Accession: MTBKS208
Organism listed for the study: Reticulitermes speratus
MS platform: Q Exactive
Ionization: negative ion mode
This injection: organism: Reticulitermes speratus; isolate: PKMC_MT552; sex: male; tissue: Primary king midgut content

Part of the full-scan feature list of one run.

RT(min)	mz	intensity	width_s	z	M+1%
20.39	398.8864	1.9e4	23	-	-
20.42	366.9110	2.2e4	23	-	-
20.42	296.9976	1.8e4	64	-	-
20.42	600.3284	1.6e4	7	-	-
20.49	630.3781	2.2e4	14	-	-
20.52	470.8126	1.7e4	46	-	-
20.55	319.9055	1.9e4	90	-	-
20.58	315.8928	1.9e4	33	-	-
20.58	530.8659	1.6e4	16	-	-
20.58	489.8095	1.4e4	28	-	-
20.61	495.8441	1.7e4	74	-	-
20.61	438.8573	1.7e4	38	-	-
20.64	520.7768	2.3e4	81	-	-
20.64	562.8117	1.6e4	7	-	-
20.64	552.7775	1.4e4	8	-	-
20.64	230.9860	1.4e4	72	-	-
20.66	447.9234	1.7e4	22	-	-
20.66	418.8447	1.6e4	24	-	-
20.66	342.8357	1.6e4	88	-	-
20.69	376.8911	1.6e4	80	-	-
20.69	519.8299	1.5e4	20	-	-
20.72	462.8050	2.3e4	26	-	-
20.72	491.8242	1.8e4	43	-	-
20.76	371.1473	2.3e4	28	-	-
20.76	348.8699	2.2e4	20	-	-
20.76	572.7910	1.6e4	16	-	-
20.76	281.8541	1.5e4	51	-	-
20.79	430.8852	1.5e4	45	-	-
20.85	475.8497	2.1e4	39	-	-
20.85	277.8767	1.9e4	42	-	-
20.85	267.8481	1.7e4	132	-	-
20.85	386.8799	1.6e4	28	-	-
20.89	307.8902	1.8e4	259	-	-
20.89	438.9175	1.7e4	30	-	-
20.89	295.9162	1.6e4	24	-	-
20.92	521.8098	1.7e4	28	-	-
20.94	279.8568	2.7e4	33	-	-
20.94	316.9478	1.8e4	59	-	-
20.97	299.2593	3.5e4	19	-	-
20.97	308.9068	2.0e4	31	-	-
20.97	332.8606	1.8e4	37	-	-
20.97	343.0452	1.7e4	32	-	-
20.97	502.8579	1.7e4	51	-	-
20.97	722.4612	1.5e4	14	-	-
20.97	698.9109	1.5e4	18	-	-
20.99	248.9812	1.6e4	23	-	-
21.02	521.2138	1.6e4	25	-	-
21.04	246.9652	1.8e4	52	-	-
21.08	550.7984	2.2e4	61	-	-
21.08	582.4009	1.8e4	9	-	-
21.08	572.7911	1.6e4	9	-	-
21.08	295.0435	1.5e4	25	-	-
21.10	297.1530	2.0e4	71	-	-
21.10	337.9524	1.6e4	57	-	-
21.10	523.8499	1.5e4	42	-	-
21.14	690.2942	3.0e4	10	-	-
21.14	306.9087	1.6e4	152	-	-
21.14	339.8577	1.4e4	17	-	-
21.17	706.2658	4.3e4	12	-	-
21.17	644.2972	3.5e4	10	-	-
21.17	469.8650	1.8e4	43	-	-
21.17	591.7636	1.4e4	23	-	-
21.20	426.9085	1.9e4	55	-	-
21.20	361.9707	1.8e4	75	-	-
21.20	392.8961	1.6e4	14	-	-
21.25	476.8478	2.3e4	22	-	-
21.25	452.7897	1.9e4	54	-	-
21.25	617.7671	1.9e4	19	-	-
21.25	434.1649	1.7e4	20	-	-
21.25	276.8967	1.5e4	29	-	-
21.28	378.8454	2.9e4	11	-	-
21.28	385.8334	2.0e4	34	-	-
21.28	414.8768	1.7e4	25	-	-
21.28	271.9707	1.5e4	44	-	-
21.31	482.7893	4.5e4	7	-	-
21.31	326.8300	4.1e4	12	-	-
21.31	391.8176	2.5e4	14	-	-
21.31	524.7747	2.5e4	48	-	-
21.31	478.7772	2.2e4	16	-	-
21.31	481.7919	1.7e4	11	-	-
21.31	308.8641	1.6e4	22	-	-
21.34	446.8324	2.3e4	11	-	-
21.34	440.8408	1.6e4	42	-	-
21.37	370.9316	1.8e4	107	-	-
21.40	467.1894	2.7e4	15	-	-
21.40	355.1585	1.9e4	8	-	-
21.44	363.8765	2.0e4	52	-	-
21.44	445.8323	1.8e4	78	-	-
21.47	634.4089	3.4e4	28	1	41
21.47	440.7918	1.5e4	59	-	-
21.50	530.8670	2.0e4	33	-	-
21.52	421.8411	2.0e4	115	-	-
21.52	490.2861	1.6e4	14	-	-
21.55	417.8552	1.7e4	16	-	-
21.55	353.8555	1.4e4	26	-	-
21.57	236.9294	2.2e4	65	-	-
21.57	371.1473	2.1e4	34	-	-
21.60	589.7621	3.6e4	11	-	-
21.60	566.7717	3.5e4	11	-	-
21.60	328.8273	3.3e4	7	-	-
21.60	492.8203	3.2e4	11	-	-
21.60	350.9119	3.0e4	14	-	-
21.60	385.8447	2.6e4	44	-	-
21.60	617.7668	2.3e4	12	-	-
21.60	470.8380	2.1e4	14	-	-
21.60	464.8216	1.6e4	17	-	-
21.60	350.9234	1.5e4	16	-	-
21.63	520.7763	2.5e4	11	-	-
21.63	511.8182	1.5e4	60	-	-
21.67	300.9622	2.0e4	143	-	-
21.67	226.9659	1.5e4	93	-	-
21.70	433.3321	2.4e4	14	-	-
21.70	555.7971	1.7e4	27	-	-
21.70	558.7941	1.5e4	41	-	-
21.73	461.8063	1.6e4	49	-	-
21.76	393.8935	2.6e4	303	-	-
21.76	521.2136	1.7e4	34	-	-
21.79	489.8280	2.0e4	62	-	-
21.79	475.8495	1.9e4	35	-	-
21.82	294.8853	2.2e4	79	-	-
21.82	271.9214	1.5e4	35	-	-
21.84	273.8817	2.4e4	46	-	-
21.84	334.9512	1.7e4	26	-	-
21.84	523.8498	1.7e4	24	-	-
21.84	546.8396	1.7e4	51	-	-
21.84	585.8201	1.7e4	62	-	-
21.87	608.8105	3.0e4	10	-	-
21.87	573.7887	2.1e4	46	-	-
21.87	537.7832	1.7e4	15	-	-
21.87	342.0074	1.6e4	38	-	-
21.89	408.8231	4.5e4	10	-	-
21.89	602.7927	4.4e4	12	-	-
21.89	424.8324	4.1e4	9	-	-
21.89	350.9119	4.1e4	7	-	-
21.89	297.8271	3.7e4	10	-	-
21.89	318.9069	3.4e4	29	-	-
21.89	465.8198	3.3e4	17	-	-
21.89	388.8416	2.7e4	31	-	-
21.89	462.8054	2.6e4	19	-	-
21.89	276.8968	2.5e4	12	-	-
21.89	318.8914	2.5e4	13	-	-
21.89	408.8605	2.5e4	10	-	-
21.89	414.8777	2.4e4	14	-	-
21.89	328.8286	2.3e4	15	-	-
21.89	321.8888	2.3e4	11	-	-
21.89	660.7094	2.3e4	74	-	-
21.89	342.8246	2.1e4	42	-	-
21.89	524.7744	1.9e4	43	-	-
21.89	333.8830	1.8e4	9	-	-
21.89	414.9121	1.6e4	24	-	-
21.89	348.9284	1.6e4	20	-	-
21.89	264.8734	1.5e4	95	-	-
21.89	670.7809	1.5e4	12	-	-
21.89	324.9240	1.4e4	33	-	-
21.91	400.8359	1.9e4	46	-	-
21.95	447.9235	1.6e4	25	-	-
21.95	234.9122	1.5e4	87	-	-
21.98	530.8661	2.0e4	39	-	-
21.98	247.8902	1.5e4	51	-	-
22.01	458.8613	2.5e4	19	-	-
22.01	258.9835	1.8e4	202	-	-
22.01	469.8652	1.5e4	19	-	-
22.07	377.9377	1.9e4	89	-	-
22.07	431.8917	1.5e4	9	-	-
22.10	480.9901	1.5e4	253	-	-
22.13	604.7931	1.5e4	87	-	-
22.15	340.8542	4.3e4	9	-	-
22.15	334.8795	3.8e4	11	-	-
22.15	550.7778	3.4e4	9	-	-
22.15	456.7882	2.3e4	11	-	-
22.15	470.8550	2.1e4	10	-	-
22.15	424.7968	2.0e4	12	-	-
22.15	422.8213	1.9e4	29	-	-
22.15	391.8176	1.8e4	39	-	-
22.15	617.7679	1.7e4	47	-	-
22.15	357.0613	1.6e4	55	-	-
22.18	386.8946	2.0e4	66	-	-
22.18	491.8238	1.8e4	25	-	-
22.18	306.9089	1.6e4	72	-	-
22.20	321.8889	2.2e4	14	-	-
22.20	473.8369	2.0e4	7	-	-
22.20	256.9369	1.8e4	51	-	-
22.20	256.9206	1.4e4	17	-	-
22.24	636.3902	1.5e4	8	-	-
22.24	521.8443	1.5e4	19	-	-
22.24	300.0044	1.4e4	68	-	-
22.28	307.9371	1.8e4	29	-	-
22.28	440.7919	1.5e4	61	-	-
22.31	981.3208	4.0e4	8	-	-
22.31	374.8464	2.0e4	81	-	-
22.31	268.9724	1.8e4	64	-	-
22.31	442.8824	1.5e4	44	-	-
22.38	356.9224	1.9e4	36	-	-
22.38	535.8060	1.8e4	80	-	-
22.38	660.7097	1.8e4	34	-	-
22.42	264.0301	1.6e4	47	-	-
22.44	407.8263	1.7e4	44	-	-
22.44	455.7874	1.6e4	24	-	-
22.47	462.8050	2.1e4	11	-	-
22.47	473.8368	2.0e4	44	-	-
22.50	324.9239	1.5e4	7	-	-
22.53	488.8790	1.7e4	23	-	-
22.53	469.7806	1.7e4	78	-	-
22.56	634.7602	2.4e4	20	-	-
22.62	573.7893	2.0e4	133	-	-
22.64	542.8220	2.1e4	87	-	-
22.64	495.8442	1.6e4	35	-	-
22.64	572.7907	1.6e4	18	-	-
22.64	469.8307	1.6e4	20	-	-
22.64	420.8924	1.4e4	36	-	-
22.72	348.8954	1.6e4	24	-	-
22.75	370.9316	2.2e4	11	-	-
22.75	376.8914	1.9e4	81	-	-
22.75	434.8932	1.6e4	38	-	-
22.75	623.7872	1.5e4	15	-	-
22.78	280.9085	2.1e4	53	-	-
22.78	521.2139	2.0e4	65	-	-
22.78	555.7979	1.6e4	27	-	-
22.81	438.9184	1.7e4	73	-	-
22.81	424.9095	1.7e4	8	-	-
22.81	348.9286	1.5e4	100	-	-
22.84	407.8262	1.5e4	21	-	-
22.84	257.9933	1.5e4	45	-	-
22.89	452.8463	1.8e4	30	-	-
22.89	346.9247	1.8e4	37	-	-
22.92	363.8767	1.7e4	27	-	-
22.94	254.9396	1.7e4	51	-	-
22.94	452.7903	1.5e4	26	-	-
22.97	414.8611	1.5e4	24	-	-
23.00	453.8575	1.9e4	12	-	-
23.06	489.8284	2.6e4	12	-	-
23.06	485.8397	1.9e4	96	-	-
23.08	283.9295	1.8e4	50	-	-
23.08	295.0435	1.4e4	90	-	-
23.11	547.1546	1.7e4	66	-	-
23.11	416.8813	1.5e4	29	-	-
23.14	492.8560	1.5e4	61	-	-
23.14	488.8791	1.4e4	53	-	-
23.17	342.8546	1.6e4	48	-	-
23.20	501.8588	2.8e4	35	-	-
23.20	492.8050	2.0e4	161	-	-
23.20	320.9073	1.8e4	28	-	-
23.22	353.8960	2.8e4	223	-	-
23.22	566.7724	1.4e4	57	-	-
23.25	416.9280	1.6e4	79	-	-
23.29	355.1012	2.0e4	55	-	-
23.29	526.8493	1.4e4	16	-	-
23.31	485.8404	1.7e4	59	-	-
23.31	400.9087	1.6e4	65	-	-
23.34	408.8437	1.5e4	75	-	-
23.34	234.9121	1.5e4	17	-	-
23.40	350.9124	1.7e4	53	-	-
23.43	473.8379	1.7e4	15	-	-
23.43	323.9098	1.7e4	278	-	-
23.43	334.9514	1.5e4	95	-	-
23.45	362.9341	1.5e4	35	-	-
23.45	346.8736	1.5e4	44	-	-
23.47	624.7833	1.7e4	14	-	-
23.55	469.8658	1.6e4	57	-	-
23.55	306.9190	1.5e4	100	-	-
23.59	297.1530	1.8e4	90	-	-
23.64	277.8769	1.5e4	83	-	-
23.67	274.8902	1.7e4	42	-	-
23.67	634.7609	1.7e4	17	-	-
23.70	304.9583	1.5e4	58	-	-
23.72	453.2710	2.8e4	30	-	-
23.72	523.8499	1.9e4	125	-	-
23.72	572.7906	1.8e4	22	-	-
23.75	272.8837	1.5e4	26	-	-
23.78	230.9860	1.7e4	238	-	-
23.78	417.8550	1.6e4	43	-	-
23.78	424.9097	1.5e4	12	-	-
23.80	443.8654	1.7e4	31	-	-
23.86	257.9133	1.6e4	152	-	-
23.89	312.8559	2.0e4	32	-	-
23.89	300.0044	1.6e4	45	-	-
23.91	348.8699	1.6e4	221	-	-
23.94	604.7932	1.8e4	51	-	-
23.94	451.8433	1.7e4	43	-	-
23.97	440.7917	1.7e4	18	-	-
23.97	366.8873	1.6e4	10	-	-
24.03	383.3533	1.5e4	10	-	-
24.03	526.8483	1.5e4	30	-	-
24.06	388.8416	1.9e4	67	-	-
24.06	259.9338	1.4e4	168	-	-
24.08	476.8308	1.9e4	49	-	-
24.10	386.8945	1.5e4	28	-	-
24.10	538.8021	1.5e4	39	-	-
24.13	437.8137	4.4e4	11	-	-
24.13	324.9082	3.0e4	11	-	-
24.13	339.8388	2.6e4	18	-	-
24.13	391.8180	2.2e4	17	-	-
24.13	524.7745	1.7e4	26	-	-
24.13	422.8213	1.6e4	53	-	-
24.13	440.8411	1.5e4	15	-	-
24.17	556.7947	4.5e4	14	-	-
24.17	624.7830	1.6e4	10	-	-
24.19	350.9114	4.5e4	10	-	-
24.19	349.8671	4.4e4	13	-	-
24.19	334.8796	4.2e4	13	-	-
24.19	602.7918	4.2e4	11	-	-
24.19	498.7841	4.0e4	10	-	-
24.19	305.8606	3.2e4	11	-	-
24.19	328.8281	3.2e4	13	-	-
24.19	274.8903	3.2e4	14	-	-
24.19	465.8198	3.2e4	13	-	-
24.19	481.7925	3.0e4	11	-	-
24.19	385.8444	2.8e4	13	-	-
24.19	420.8213	2.7e4	10	-	-
24.19	318.8915	2.7e4	14	-	-
24.19	469.7807	2.5e4	40	-	-
24.19	297.8271	2.5e4	13	-	-
24.19	464.8221	2.4e4	15	-	-
24.19	408.8603	2.1e4	8	-	-
24.19	589.7627	2.1e4	15	-	-
24.19	462.8057	2.0e4	69	-	-
24.19	414.8771	1.9e4	30	-	-
24.19	455.7872	1.8e4	12	-	-
24.19	620.7671	1.7e4	15	-	-
24.19	558.7957	1.7e4	41	-	-
24.19	532.8090	1.5e4	23	-	-
24.19	552.7786	1.5e4	10	-	-
24.19	276.8968	1.5e4	18	-	-
24.19	342.8249	1.4e4	17	-	-
24.23	342.1177	2.1e4	12	-	-
24.23	492.8558	1.8e4	20	-	-
24.23	362.9341	1.6e4	53	-	-
24.26	710.4857	3.2e4	18	-	-
24.30	703.2623	1.8e4	34	-	-
24.33	377.8446	2.2e4	18	-	-
24.33	490.2863	2.0e4	18	-	-
24.33	445.8325	1.7e4	191	-	-
24.33	357.0614	1.6e4	37	-	-
24.36	246.9652	1.8e4	6	-	-
24.36	660.7101	1.5e4	36	-	-
24.38	520.8315	1.6e4	38	-	-
24.43	439.8149	2.1e4	194	-	-
24.46	326.8302	1.8e4	12	-	-
24.46	295.0435	1.7e4	245	-	-
24.46	407.8263	1.6e4	100	-	-
24.46	242.1761	1.4e4	69	-	-
24.49	340.8357	4.2e4	12	-	-
24.49	417.8551	2.0e4	29	-	-
24.49	256.9368	2.0e4	15	-	-
24.55	553.4584	4.5e4	10	-	-
24.55	624.7836	1.8e4	26	-	-
24.55	400.9089	1.7e4	54	-	-
24.55	521.8463	1.7e4	19	-	-
24.59	427.8571	1.9e4	61	-	-
24.59	438.8563	1.4e4	12	-	-
24.62	737.5056	2.7e4	33	-	-
24.62	535.8062	1.7e4	45	-	-
24.62	430.8857	1.5e4	101	-	-
24.65	447.8652	1.7e4	48	-	-
24.65	466.3901	1.6e4	9	-	-
24.68	358.8513	1.5e4	43	-	-
24.71	257.9596	2.1e4	48	-	-
24.71	634.7612	1.7e4	27	-	-
24.73	601.7945	1.9e4	141	-	-
24.78	580.4373	2.2e4	6	-	-
24.78	475.8115	1.6e4	114	-	-
24.80	491.2624	1.6e4	29	-	-
24.80	440.9114	1.5e4	86	-	-
24.83	404.9184	1.9e4	29	-	-
24.83	582.4735	1.7e4	8	-	-
24.86	303.9392	1.5e4	30	-	-
24.90	550.7988	2.0e4	123	-	-
24.90	438.8575	1.7e4	11	-	-
24.90	376.8914	1.5e4	36	-	-
24.93	507.8008	2.0e4	71	-	-
24.93	243.8799	1.6e4	30	-	-
24.93	362.9340	1.5e4	19	-	-
24.93	425.8631	1.5e4	15	-	-
24.93	443.8659	1.4e4	30	-	-
24.99	523.8499	2.3e4	63	-	-
24.99	297.1530	1.6e4	111	-	-
24.99	342.8543	1.6e4	99	-	-
25.01	400.8360	2.0e4	145	-	-
25.01	388.8414	1.5e4	13	-	-
25.04	321.8892	2.6e4	12	-	-
25.04	566.7718	2.2e4	11	-	-
25.04	361.9710	2.1e4	15	-	-
25.04	326.8300	1.7e4	29	-	-
25.04	495.8438	1.5e4	38	-	-
25.09	343.8938	2.0e4	56	-	-
25.15	327.2907	2.0e4	14	-	-
25.15	439.8150	1.9e4	19	-	-
25.15	370.9314	1.8e4	63	-	-
25.15	258.9833	1.7e4	189	-	-
25.15	248.9094	1.7e4	122	-	-
25.18	576.8617	1.6e4	14	-	-
25.21	359.8709	2.2e4	82	-	-
25.21	247.8902	1.5e4	108	-	-
25.24	221.8421	1.8e4	22	-	-
25.24	475.8495	1.5e4	55	-	-
25.29	488.8786	1.6e4	24	-	-
25.29	385.8446	1.6e4	9	-	-
25.29	408.8604	1.6e4	54	-	-
25.29	407.8258	1.4e4	34	-	-
25.31	521.7735	4.4e4	8	1	24
